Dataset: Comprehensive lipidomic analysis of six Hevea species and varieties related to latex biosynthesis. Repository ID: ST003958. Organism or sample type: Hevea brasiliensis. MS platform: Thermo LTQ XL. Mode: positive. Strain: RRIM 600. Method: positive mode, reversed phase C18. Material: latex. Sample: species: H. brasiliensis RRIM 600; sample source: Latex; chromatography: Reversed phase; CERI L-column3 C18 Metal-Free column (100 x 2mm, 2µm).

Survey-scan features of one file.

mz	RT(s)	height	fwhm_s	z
1323.2	1725	2.5e4	16	1
1360.4	1725	7.8e3	49	-
1297.2	1729	1.2e5	16	1
1359.9	1729	1.0e4	16	-
1235.3	1729	9.6e3	24	-
1325.2	1733	4.0e4	20	1
908.9	1733	1.4e4	40	1
1335.9	1733	1.2e4	20	-
928.2	1733	1.1e4	207	-
1236.9	1733	8.7e3	32	-
975.3	1733	8.4e3	207	-
221.1	1733	7.0e3	89	-
883.3	1737	3.1e4	219	-
497.2	1737	1.5e4	251	1
1372.4	1737	1.3e4	20	-
885.3	1737	8.1e3	210	-
922.9	1737	6.2e3	32	-
1508.4	1741	1.9e4	12	-
1408.9	1741	1.8e4	12	1
1409.4	1741	1.5e4	16	-
1471.4	1741	1.5e4	16	-
663.5	1741	1.4e4	130	-
371.1	1741	1.3e4	199	-
1363.2	1745	6.5e4	12	1
1446.4	1745	2.3e4	12	1
1445.9	1745	2.3e4	12	1
1545.9	1745	1.9e4	12	-
1545.4	1745	1.6e4	41	-
1391.2	1745	1.4e4	20	1
1006.9	1750	5.3e4	24	1
1034.9	1750	3.0e4	12	-
1393.2	1750	2.7e4	16	-
1483.9	1750	2.6e4	12	1
1004.3	1750	2.6e4	170	-
1101.0	1750	2.2e4	16	-
1482.4	1750	2.1e4	12	1
1583.0	1750	2.1e4	12	-
1032.9	1750	2.1e4	24	-
808.2	1750	1.7e4	234	-
1385.4	1750	1.6e4	20	-
